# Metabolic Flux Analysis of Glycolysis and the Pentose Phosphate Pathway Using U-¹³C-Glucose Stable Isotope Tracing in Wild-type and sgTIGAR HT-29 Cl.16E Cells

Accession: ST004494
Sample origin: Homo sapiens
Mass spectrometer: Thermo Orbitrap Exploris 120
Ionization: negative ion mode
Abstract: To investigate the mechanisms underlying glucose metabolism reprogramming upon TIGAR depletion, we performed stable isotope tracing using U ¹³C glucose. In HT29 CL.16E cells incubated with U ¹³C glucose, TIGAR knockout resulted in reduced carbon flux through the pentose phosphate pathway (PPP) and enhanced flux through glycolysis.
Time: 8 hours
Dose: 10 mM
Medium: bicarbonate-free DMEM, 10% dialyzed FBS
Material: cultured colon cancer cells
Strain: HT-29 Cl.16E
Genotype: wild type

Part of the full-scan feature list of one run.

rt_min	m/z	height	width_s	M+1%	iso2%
3.45	168.8320	1.2e6	1	-	-
3.45	132.8864	1.0e6	1	-	-
3.45	271.0394	9.4e5	1	-	-
3.45	222.0466	7.7e5	4	-	-
3.45	285.0455	7.6e5	1	-	-
3.45	319.0066	7.4e5	1	-	-
3.45	96.9221	7.3e5	1	-	-
3.45	483.1193	7.3e5	1	-	-
3.45	324.0303	7.1e5	1	-	-
3.45	372.1290	6.4e5	1	-	-
3.45	367.1053	5.7e5	1	-	-
3.45	144.8697	5.3e5	1	-	-
3.45	477.0990	5.1e5	1	-	-
3.45	118.0412	3.9e5	2	-	-
3.45	282.0335	3.8e5	1	-	-
3.45	179.0561	3.4e5	2	-	-
3.45	321.0036	3.2e5	1	-	-
3.45	265.0193	3.2e5	1	-	-
3.45	174.8610	3.0e5	2	-	-
3.45	290.0498	2.8e5	2	-	-
3.45	191.0197	2.6e5	1	-	-
3.45	227.0222	2.6e5	1	-	-
3.45	88.0404	2.5e5	16	-	-
3.45	283.0937	2.1e5	1	-	-
3.45	263.1263	2.1e5	2	-	-
3.45	270.0431	2.0e5	1	-	-
3.45	170.8294	2.0e5	1	-	-
3.45	198.9543	6.1e5	1	-	-
3.45	276.9316	3.2e5	1	-	-
3.45	80.9652	3.2e5	1	-	-
3.46	99.9258	6.5e5	2	-	-
3.46	132.8679	5.8e5	1	-	-
3.46	836.0094	3.5e5	4	-	-
3.47	837.3397	2.4e5	4	20	-
3.47	132.0125	2.3e5	11	-	-
3.48	140.9759	3.4e5	10	-	-
3.49	838.0055	3.4e5	3	-	-
3.49	131.0452	2.2e5	1	-	-
3.50	836.6745	2.4e5	4	85	-
3.50	98.0247	2.3e5	2	-	-
3.50	168.9893	5.7e5	7	-	-
3.50	195.9761	3.4e5	9	-	-
3.50	70.9461	3.0e5	10	-	-
3.50	193.9790	2.3e5	10	-	-
3.51	130.0417	1.1e6	2	-	-
3.51	99.9258	8.6e5	3	-	-
3.51	126.0310	3.7e5	11	-	-
3.52	178.8587	2.3e5	2	-	-
3.52	837.5073	2.0e5	5	-	-
3.52	129.0324	5.3e5	4	-	-
3.53	94.9251	2.0e6	2	-	-
3.53	134.8649	1.4e6	7	-	-
3.53	131.0453	3.2e5	2	-	-
3.53	944.0121	2.0e5	6	-	-
3.53	87.9726	1.9e5	10	-	-
3.53	82.0298	2.2e5	4	-	-
3.54	117.0194	1.0e6	7	-	-
3.54	73.0295	5.9e5	9	-	-
3.54	118.9926	5.9e5	8	-	-
3.54	136.8619	2.0e5	6	-	-
3.54	134.8661	9.2e5	8	-	-
3.54	88.0404	6.7e5	6	-	-
3.54	253.1446	2.4e5	9	-	-
3.54	108.0294	1.9e5	6	-	-
3.54	136.8633	7.6e5	7	-	-
3.54	171.0775	3.3e5	7	-	-
3.54	120.0315	2.1e5	2	-	-
3.55	142.9729	3.2e5	10	-	-
3.55	223.9552	1.9e5	4	-	-
3.55	112.9856	1.3e6	11	-	-
3.55	142.0510	7.2e5	8	-	-
3.55	132.0487	4.9e5	5	-	-
3.55	131.0453	2.8e5	2	-	-
3.55	131.0350	2.3e5	5	-	-
3.56	82.9542	1.7e6	1	-	-
3.56	145.0619	4.9e5	8	-	-
3.56	839.3372	1.9e5	4	-	-
3.56	100.0404	4.9e5	10	-	-
3.57	118.0421	1.1e6	1	-	-
3.57	112.9993	2.7e5	7	-	-
3.57	840.0025	2.5e5	2	-	-
3.57	219.1067	2.4e5	10	-	-
3.57	160.8423	1.9e6	1	-	-
3.57	220.0931	8.3e5	2	-	-
3.57	198.9543	7.4e5	6	-	-
3.57	151.0626	6.1e5	1	-	-
3.58	155.9111	8.7e5	2	-	-
3.58	80.9652	6.5e5	3	-	-
3.58	102.0197	4.1e5	8	-	-
3.58	187.0976	2.2e5	6	-	-
3.58	168.9894	8.7e5	8	-	-
3.58	88.0404	6.6e5	6	-	-
3.58	133.0143	3.1e5	5	-	-
3.59	135.8948	1.1e6	5	-	-
3.59	84.0455	3.7e5	7	-	-
3.59	258.9211	3.4e5	4	-	-
3.59	151.0627	1.1e6	2	-	-
3.59	276.9316	9.0e5	3	-	-
3.59	104.0353	7.5e5	3	-	-
3.59	271.0394	6.7e5	4	-	-
3.59	98.0247	6.0e5	9	-	-
3.59	211.0725	3.7e5	8	-	-
3.59	76.0315	3.5e5	3	-	-
3.59	86.0522	3.0e5	3	-	-
3.59	72.0455	2.4e5	4	-	-
3.59	275.9353	2.2e5	4	-	-
3.59	176.8593	2.0e5	6	-	-
3.59	221.0455	2.0e5	3	-	-
3.59	197.8079	1.3e6	3	-	-
3.59	324.0302	7.9e5	4	-	-
3.59	78.9590	5.6e5	8	-	-
3.59	282.0335	3.4e5	5	-	-
3.59	74.0522	2.8e5	2	-	-
3.59	312.9083	2.6e5	4	-	-
3.59	290.0497	2.0e5	4	-	-
3.59	216.9649	1.9e5	5	-	-
3.59	277.9312	1.9e5	2	-	-
3.60	100.0315	4.6e5	3	-	-
3.60	170.8332	2.1e5	3	-	-
3.60	319.0065	9.5e5	4	12	37
3.60	182.9300	8.5e5	1	-	-
3.60	288.0536	8.4e5	4	-	-
3.60	158.9391	5.5e5	5	-	-
3.60	105.0194	3.0e5	7	-	-
3.61	283.0298	1.2e6	4	-	-
3.61	132.8863	1.1e6	6	-	-
3.61	96.9696	9.0e5	6	-	-
3.61	156.9122	7.9e5	5	-	-
3.61	180.8595	7.0e5	5	-	-
3.61	180.0666	4.1e5	9	-	-
3.61	158.9089	2.9e5	4	-	-
3.61	481.9772	2.7e5	7	-	-
3.61	339.0560	1.9e5	2	-	-
3.61	96.9221	8.9e5	4	-	-
3.61	447.1623	6.2e5	2	-	-
3.61	483.1193	5.3e5	2	-	-
3.61	146.8668	4.5e5	4	-	-
3.61	295.0896	3.4e5	3	-	-
3.61	144.8697	3.4e5	7	-	-
3.61	191.0197	3.3e5	6	-	-
3.61	482.1233	3.0e5	2	-	-
3.61	193.0264	2.9e5	6	-	-
3.61	265.0192	2.4e5	4	-	-
3.61	283.0938	2.3e5	2	-	-
3.61	227.0222	2.2e5	4	-	-
3.61	519.0959	2.2e5	2	-	-
3.61	318.0102	2.1e5	5	-	-
3.62	367.0272	8.0e5	2	-	-
3.62	114.9207	4.4e5	11	-	-
3.62	300.0968	4.0e5	3	-	-
3.62	477.0989	3.4e5	2	-	-
3.62	306.0765	2.0e5	2	-	-
3.62	111.0200	2.0e5	14	-	-
3.62	180.8559	1.9e5	5	-	-
3.62	135.8948	1.8e6	2	-	-
3.62	150.8867	5.4e5	3	-	-
3.62	283.2643	5.4e5	10	-	-
3.62	182.8616	3.1e5	5	-	-
3.62	118.0695	2.4e5	10	-	-
3.62	361.0070	2.4e5	2	-	-
3.62	208.9346	2.1e5	3	-	-
3.63	268.8009	1.7e6	2	-	-
3.63	166.8366	1.6e6	4	-	-
3.63	270.7980	1.4e6	3	-	-
3.63	168.8320	1.2e6	3	7	57
3.63	298.0998	1.2e6	3	-	-
3.63	283.0808	1.1e6	5	-	-
3.63	116.9286	8.7e5	5	-	-
3.63	132.9002	8.0e5	4	-	-
3.63	219.8454	6.2e5	2	-	-
3.63	285.0015	6.1e5	2	-	-
3.63	255.8221	5.8e5	1	-	-
3.63	232.9247	5.3e5	2	-	-
3.63	178.8588	5.3e5	5	-	-
3.63	177.8600	5.2e5	6	-	-
3.63	272.7951	4.4e5	2	-	-
3.63	174.8609	4.4e5	6	-	-
3.63	257.8191	4.1e5	2	-	-
3.63	221.8425	4.0e5	2	-	-
3.63	229.0934	3.8e5	2	-	-
3.63	131.8900	3.7e5	6	-	-
3.63	179.8601	3.2e5	5	-	-
3.63	203.1311	3.2e5	2	-	-
3.63	460.6479	3.0e5	2	-	-
3.63	326.7596	3.0e5	2	-	-
3.63	154.8808	2.4e5	2	-	-
3.63	278.9814	2.3e5	3	-	-
3.63	225.0544	2.0e5	2	-	-
3.63	324.7626	1.9e5	2	-	-
3.63	266.8039	1.4e6	2	-	-
3.63	112.9225	1.0e6	5	-	-
3.63	130.0874	9.9e5	6	-	-
3.63	210.8423	9.3e5	2	-	-
3.63	84.9512	8.2e5	9	-	-
3.63	152.8837	7.2e5	3	-	-
3.63	247.1041	7.0e5	3	-	-
3.63	208.8453	6.0e5	3	-	-
3.63	212.8393	5.5e5	3	-	-
3.63	200.8062	4.4e5	3	-	-
3.63	348.9326	3.9e5	2	-	-
